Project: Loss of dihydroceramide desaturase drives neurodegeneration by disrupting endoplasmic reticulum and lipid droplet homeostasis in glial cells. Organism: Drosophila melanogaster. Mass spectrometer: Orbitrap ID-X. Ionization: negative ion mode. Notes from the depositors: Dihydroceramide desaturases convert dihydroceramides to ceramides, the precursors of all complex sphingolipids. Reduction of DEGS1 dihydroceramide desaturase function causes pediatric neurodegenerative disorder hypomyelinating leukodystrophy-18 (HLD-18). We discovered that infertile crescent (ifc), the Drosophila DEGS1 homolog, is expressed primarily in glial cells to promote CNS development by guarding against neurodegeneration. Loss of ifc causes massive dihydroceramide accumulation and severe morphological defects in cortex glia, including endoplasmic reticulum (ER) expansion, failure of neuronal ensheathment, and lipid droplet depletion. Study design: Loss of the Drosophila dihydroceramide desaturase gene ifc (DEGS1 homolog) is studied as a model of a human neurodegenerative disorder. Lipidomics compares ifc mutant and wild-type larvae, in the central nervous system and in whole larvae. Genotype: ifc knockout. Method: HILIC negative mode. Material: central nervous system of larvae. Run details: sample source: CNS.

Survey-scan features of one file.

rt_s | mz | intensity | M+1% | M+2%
531 | 93.001 | 2.6e4 | - | -
531 | 157.949 | 7.3e3 | - | -
531 | 142.051 | 4.6e3 | - | -
531 | 78.958 | 4.5e3 | - | -
531 | 98.967 | 2.7e3 | - | -
531 | 105.046 | 2.3e3 | - | -
533 | 166.054 | 2.0e4 | - | -
533 | 134.047 | 8.4e3 | - | -
533 | 99.019 | 7.2e3 | - | -
533 | 132.020 | 5.7e3 | - | -
533 | 111.020 | 5.1e3 | - | -
533 | 214.933 | 4.4e3 | - | -
533 | 157.123 | 4.0e3 | - | -
533 | 230.914 | 3.7e3 | - | -
533 | 144.020 | 3.2e3 | - | -
533 | 760.905 | 3.2e3 | - | -
533 | 87.045 | 2.8e3 | - | -
533 | 129.056 | 2.5e3 | - | -
533 | 388.868 | 2.4e3 | - | -
533 | 172.063 | 2.3e3 | - | -
533 | 150.056 | 2.0e3 | - | -
535 | 158.950 | 7.0e3 | - | -
535 | 107.934 | 4.0e3 | - | -
535 | 351.311 | 2.9e3 | - | -
535 | 127.051 | 2.8e3 | - | -
535 | 162.982 | 2.6e3 | - | -
535 | 112.040 | 2.6e3 | - | -
535 | 181.052 | 2.5e3 | - | -
535 | 164.072 | 2.4e3 | - | -
535 | 141.030 | 2.2e3 | - | -
535 | 122.025 | 2.1e3 | - | -
537 | 98.025 | 2.0e4 | - | -
537 | 168.991 | 5.8e3 | - | -
537 | 76.970 | 3.6e3 | - | -
537 | 74.994 | 3.0e3 | - | -
537 | 118.041 | 2.9e3 | - | -
537 | 107.050 | 2.0e3 | - | -
538 | 114.936 | 6.0e3 | - | -
538 | 125.900 | 4.1e3 | - | -
538 | 514.955 | 3.9e3 | - | -
538 | 109.041 | 3.3e3 | - | -
538 | 124.040 | 2.8e3 | - | -
538 | 115.040 | 2.8e3 | - | -
538 | 120.057 | 2.5e3 | - | -
538 | 123.056 | 2.4e3 | - | -
538 | 155.046 | 2.2e3 | - | -
540 | 112.985 | 2.5e4 | - | -
540 | 116.934 | 3.4e3 | - | -
540 | 93.035 | 2.7e3 | - | -
540 | 105.046 | 2.3e3 | - | -
540 | 94.030 | 2.1e3 | - | -
542 | 97.041 | 2.3e4 | - | -
542 | 80.965 | 8.0e3 | - | -
542 | 75.009 | 3.7e3 | - | -
542 | 133.041 | 3.4e3 | - | -
542 | 108.020 | 3.0e3 | - | -
542 | 579.030 | 2.6e3 | - | -
542 | 73.029 | 2.3e3 | - | -
544 | 139.007 | 2.8e3 | - | -
544 | 143.108 | 2.2e3 | - | -
544 | 122.036 | 2.2e3 | - | -
544 | 132.057 | 2.1e3 | - | -
546 | 148.052 | 2.8e3 | - | -
546 | 99.926 | 2.7e3 | - | -
548 | 114.936 | 5.7e3 | - | -
548 | 116.025 | 4.5e3 | - | -
548 | 171.139 | 2.0e3 | - | -
550 | 114.056 | 4.4e3 | - | -
550 | 120.057 | 3.0e3 | - | -
550 | 142.041 | 2.8e3 | - | -
552 | 88.004 | 4.2e3 | - | -
552 | 99.926 | 3.2e3 | - | -
552 | 112.004 | 2.9e3 | - | -
552 | 105.046 | 2.4e3 | - | -
552 | 132.056 | 2.0e3 | - | -
554 | 96.009 | 3.8e3 | - | -
554 | 81.046 | 2.0e3 | - | -
554 | 112.937 | 2.0e3 | - | -
556 | 526.886 | 1.7e4 | - | -
556 | 93.019 | 4.2e3 | - | -
558 | 83.025 | 2.4e4 | - | -
558 | 97.041 | 2.2e4 | - | -
558 | 125.900 | 4.1e3 | - | -
558 | 130.051 | 3.4e3 | - | -
558 | 256.902 | 3.0e3 | - | -
558 | 305.875 | 3.0e3 | - | -
558 | 86.025 | 2.9e3 | - | -
558 | 129.019 | 2.9e3 | - | -
558 | 93.008 | 2.8e3 | - | -
558 | 100.040 | 2.6e3 | - | -
558 | 94.030 | 2.4e3 | - | -
558 | 154.026 | 2.2e3 | - | -
558 | 196.926 | 2.2e3 | - | -
558 | 162.982 | 2.1e3 | - | -
559 | 93.001 | 2.6e4 | - | -
559 | 612.760 | 4.4e3 | 22 | 42
559 | 325.848 | 4.1e3 | - | -
559 | 108.020 | 3.6e3 | - | -
559 | 144.020 | 3.6e3 | - | -
559 | 85.029 | 3.1e3 | - | -
559 | 125.035 | 3.0e3 | - | -
559 | 98.967 | 2.4e3 | - | -
559 | 352.925 | 2.2e3 | - | -
559 | 278.872 | 2.1e3 | - | -
559 | 123.056 | 2.0e3 | - | -
561 | 133.041 | 4.1e3 | - | -
561 | 76.970 | 3.3e3 | - | -
561 | 118.041 | 2.9e3 | - | -
561 | 136.040 | 2.6e3 | - | -
561 | 207.015 | 2.4e3 | - | -
561 | 351.925 | 2.1e3 | - | -
563 | 114.056 | 5.2e3 | - | -
563 | 88.004 | 4.8e3 | - | -
563 | 106.041 | 4.2e3 | - | -
563 | 181.052 | 3.7e3 | - | -
563 | 296.882 | 3.7e3 | - | -
563 | 110.025 | 3.4e3 | - | -
563 | 111.056 | 3.0e3 | - | -
563 | 158.036 | 3.0e3 | - | -
563 | 172.063 | 3.0e3 | - | -
563 | 148.051 | 3.0e3 | - | -
563 | 147.030 | 2.6e3 | - | -
563 | 315.860 | 2.6e3 | - | -
563 | 334.834 | 2.6e3 | - | -
563 | 105.046 | 2.5e3 | - | -
563 | 93.035 | 2.4e3 | - | -
563 | 174.988 | 2.4e3 | - | -
563 | 143.035 | 2.3e3 | - | -
563 | 103.015 | 2.2e3 | - | -
563 | 154.942 | 2.2e3 | - | -
565 | 98.025 | 2.1e4 | - | -
565 | 326.845 | 1.8e4 | 32 | -
565 | 157.052 | 9.6e3 | - | -
565 | 175.960 | 7.4e3 | - | -
565 | 99.019 | 6.8e3 | 12 | -
565 | 157.123 | 4.8e3 | - | -
565 | 144.975 | 4.6e3 | - | -
565 | 326.347 | 4.5e3 | - | -
565 | 327.845 | 4.5e3 | - | -
565 | 130.051 | 3.5e3 | - | -
565 | 214.933 | 3.4e3 | - | -
565 | 127.051 | 3.1e3 | - | -
565 | 87.045 | 3.0e3 | - | -
565 | 171.103 | 3.0e3 | - | -
565 | 136.051 | 2.8e3 | - | -
565 | 129.056 | 2.8e3 | - | -
565 | 164.071 | 2.8e3 | - | -
565 | 199.170 | 2.5e3 | - | -
565 | 139.051 | 2.4e3 | - | -
565 | 342.321 | 2.0e3 | - | -
565 | 144.056 | 2.0e3 | - | -
567 | 115.040 | 3.0e3 | - | -
567 | 143.108 | 2.1e3 | - | -
569 | 173.494 | 4.5e3 | - | -
569 | 107.934 | 3.6e3 | - | -
569 | 112.040 | 2.7e3 | - | -
569 | 120.056 | 2.6e3 | - | -
569 | 132.057 | 2.6e3 | - | -
569 | 154.026 | 2.4e3 | - | -
571 | 99.019 | 7.0e3 | - | -
571 | 135.945 | 3.6e3 | - | -
571 | 76.970 | 3.2e3 | - | -
573 | 80.965 | 8.0e3 | - | -
573 | 138.031 | 3.7e3 | - | -
573 | 167.036 | 2.3e3 | - | -
573 | 146.025 | 2.2e3 | - | -
573 | 106.965 | 2.2e3 | - | -
575 | 91.030 | 2.3e4 | - | -
575 | 125.900 | 3.9e3 | - | -
575 | 116.934 | 3.6e3 | - | -
575 | 139.007 | 3.3e3 | - | -
575 | 86.025 | 2.6e3 | - | -
575 | 143.035 | 2.6e3 | - | -
575 | 141.030 | 2.4e3 | - | -
577 | 97.041 | 2.3e4 | - | -
577 | 102.020 | 3.8e3 | - | -
577 | 137.035 | 3.4e3 | - | -
577 | 120.057 | 2.8e3 | - | -
577 | 124.040 | 2.7e3 | - | -
577 | 164.071 | 2.5e3 | - | -
577 | 103.015 | 2.4e3 | - | -
579 | 102.056 | 3.9e3 | - | -
579 | 74.994 | 2.8e3 | - | -
579 | 108.020 | 2.6e3 | - | -
579 | 94.030 | 2.4e3 | - | -
579 | 154.026 | 2.0e3 | - | -
581 | 548.868 | 7.7e3 | - | -
581 | 157.123 | 4.8e3 | - | -
581 | 111.020 | 4.7e3 | - | -
581 | 117.019 | 3.9e3 | - | -
581 | 87.045 | 2.9e3 | - | -
581 | 144.057 | 2.8e3 | - | -
581 | 99.926 | 2.5e3 | - | -
581 | 136.040 | 2.4e3 | - | -
581 | 81.046 | 2.1e3 | - | -
581 | 168.020 | 2.1e3 | - | -
582 | 98.025 | 2.2e4 | - | -
582 | 74.025 | 1.9e4 | - | -
582 | 114.936 | 7.1e3 | - | -
582 | 96.009 | 4.6e3 | - | -
